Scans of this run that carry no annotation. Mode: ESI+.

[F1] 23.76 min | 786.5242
81.041,1
87.076,1
95.056,1
97.065,1
124.963,2
184.010,100
185.080,12
186.081,10
187.044,3
199.027,7
264.276,1
265.215,3
308.117,1
645.503,1

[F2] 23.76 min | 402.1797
98.977,100
100.101,45
148.971,22
171.167,35
221.132,32
222.083,46
225.020,63
226.055,87
239.085,34
240.085,49
295.073,22
296.119,77
300.044,34
347.068,25

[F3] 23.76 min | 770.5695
83.054,2
86.099,5
124.932,2
146.983,5
184.038,100
184.990,19
186.015,7
239.045,3
268.267,4
490.019,12
533.977,2
626.515,2
648.551,11
728.399,3

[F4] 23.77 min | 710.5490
80.959,2
147.011,1
184.091,100
185.052,19
196.924,1
295.202,4
357.424,2
528.522,28
529.376,1
615.649,1
648.239,1
652.604,17
665.355,1
693.526,6

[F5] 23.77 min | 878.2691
74.011,25
81.043,15
104.016,19
183.868,15
184.192,77
252.156,18
305.878,54
341.254,15
506.410,50
518.596,39
541.281,14
601.573,100
609.331,15
698.395,17

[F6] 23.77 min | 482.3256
95.017,15
104.141,85
105.098,30
123.096,11
125.021,11
137.006,20
154.880,18
184.005,100
185.022,31
189.145,11
202.166,10
347.292,45
427.179,12
465.458,32

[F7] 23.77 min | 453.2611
57.006,7
70.951,7
81.027,4
83.044,7
95.131,15
99.024,5
109.046,7
137.014,5
154.957,23
209.162,4
225.069,7
226.046,4
299.267,100
435.380,29

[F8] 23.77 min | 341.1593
55.009,9
56.926,14
68.917,4
70.991,12
73.022,100
74.993,5
81.063,8
91.040,83
97.027,4
99.077,68
109.051,6
285.319,5
323.134,5
324.984,41

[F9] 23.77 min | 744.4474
88.111,15
183.894,100
464.341,2
482.378,5
502.398,2
561.558,2
570.608,1
571.595,1
572.592,8

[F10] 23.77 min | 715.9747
86.037,5
184.044,100
185.056,13
385.801,10
426.878,5
427.855,8
469.900,9
511.948,11
515.832,5
522.890,4
544.028,4
579.892,7
592.884,4
606.899,5

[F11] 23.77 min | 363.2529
56.932,56
70.987,9
81.029,10
95.038,6
109.108,5
123.087,11
133.067,8
148.984,100
194.998,6
202.171,5
250.988,51
307.051,19
345.195,8
363.257,78

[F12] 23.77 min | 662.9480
359.710,17
402.850,23
415.840,25
428.947,26
429.841,24
456.768,30
472.858,49
486.792,24
487.458,21
499.932,53
514.810,91
542.009,100
623.617,35
623.992,64

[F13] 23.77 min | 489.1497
56.973,22
72.968,24
89.033,27
104.962,100
119.027,29
123.030,42
135.127,18
159.030,25
328.205,27
377.132,97
401.005,48
411.190,82
419.106,55
433.195,70

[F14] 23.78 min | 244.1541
54.924,71
72.913,26
83.021,100
112.047,6
131.957,6
141.034,5
159.959,30
163.176,6
170.081,6
188.012,10
191.174,6
198.127,9
215.943,16
226.128,10

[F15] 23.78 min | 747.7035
141.991,7
184.025,100
185.051,27
186.043,26
187.088,8
440.119,4
495.277,6
496.339,11
525.307,7
551.286,5
552.413,9
566.544,20
608.436,7
690.522,13

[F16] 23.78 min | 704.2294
72.999,9
184.045,100
185.061,14
287.000,8
299.040,6
300.142,5
301.076,11
355.038,9
356.109,11
357.039,31
357.992,15
359.033,19
360.942,13
373.198,6

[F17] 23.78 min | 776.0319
86.074,10
184.048,100
185.002,9
384.906,6
427.900,12
442.780,9
511.065,6
511.800,8
512.156,11
544.020,9
565.923,7
579.834,11
607.111,7
716.980,19

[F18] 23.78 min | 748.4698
86.012,4
87.074,2
142.110,6
184.056,100
185.081,28
186.071,27
187.031,8
309.325,1
383.150,2
439.145,6
495.287,18
550.930,1
551.345,16
607.447,6

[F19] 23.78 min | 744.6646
86.894,37
87.992,14
105.106,5
184.003,100
464.421,2
482.378,7
502.374,3
561.510,3
570.610,2
571.553,2
572.626,11

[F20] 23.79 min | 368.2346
57.029,4
84.028,1
101.047,8
102.141,4
197.166,3
198.084,2
256.127,1
284.018,2
297.156,9
311.281,6
312.200,18
340.210,1
352.807,2
353.277,100

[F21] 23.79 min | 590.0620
67.965,14
68.984,33
84.078,7
86.028,100
112.099,4
130.004,13
356.689,2
357.123,2
357.947,6
372.954,2
441.973,2
505.469,2
545.949,8
572.061,3

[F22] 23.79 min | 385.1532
72.950,22
149.013,17
166.970,31
169.051,16
221.050,20
223.234,49
225.140,54
226.048,21
227.009,100
239.137,29
241.057,26
297.159,22
301.075,25
331.146,24

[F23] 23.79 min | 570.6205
71.801,33
81.844,55
83.754,48
85.773,45
95.742,100
97.651,35
109.624,62
111.609,33
121.539,46
123.465,36
135.443,43
225.426,71
254.500,27
272.448,80

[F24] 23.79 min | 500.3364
74.094,24
83.021,6
95.015,10
154.985,14
155.896,6
159.041,24
165.051,8
203.206,5
347.357,100
381.386,11
389.158,16
444.961,6
445.348,20
483.335,25

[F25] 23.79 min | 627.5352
67.003,50
69.052,42
78.999,32
81.037,74
93.039,53
95.126,95
107.048,36
109.093,45
121.139,45
123.083,41
163.148,32
461.345,35
515.341,53
571.460,100

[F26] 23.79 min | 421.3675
56.998,57
68.971,25
71.016,100
85.049,55
94.996,38
97.039,36
133.062,41
135.093,33
139.126,66
149.024,70
149.963,42
171.130,97
172.035,64
403.375,54

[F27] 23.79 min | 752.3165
71.069,5
71.987,3
81.015,2
86.086,10
184.081,100
184.898,7
368.117,2
484.002,3
563.588,2
569.377,24
569.898,4
693.369,10
693.712,6
734.494,16

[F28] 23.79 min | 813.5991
86.050,9
124.936,3
126.089,1
144.964,2
184.041,100
184.789,5
185.106,22
186.065,28
187.018,10
188.146,3
630.544,2
631.058,1
754.636,2
813.606,11

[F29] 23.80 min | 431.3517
57.021,4
69.101,5
71.033,3
91.079,3
111.009,2
119.123,100
133.096,3
135.044,29
164.966,3
166.002,3
167.018,10
168.006,4
281.034,3
362.055,6

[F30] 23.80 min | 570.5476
69.012,3
71.018,4
80.993,4
83.075,3
86.021,3
95.087,6
97.132,3
109.142,3
123.096,5
183.985,100
225.147,5
270.203,4
368.396,16
568.554,60

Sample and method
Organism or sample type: Homo sapiens
MS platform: Orbitrap Eclipse
Preparation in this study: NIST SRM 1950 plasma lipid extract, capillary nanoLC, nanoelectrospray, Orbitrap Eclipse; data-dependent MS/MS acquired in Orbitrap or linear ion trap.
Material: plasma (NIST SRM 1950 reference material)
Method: MS/MS in quadrupole linear ion trap
Project: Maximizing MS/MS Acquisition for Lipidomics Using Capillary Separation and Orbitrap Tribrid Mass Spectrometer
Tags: lipidomics, nanoLC, tribrid instrument
Accession: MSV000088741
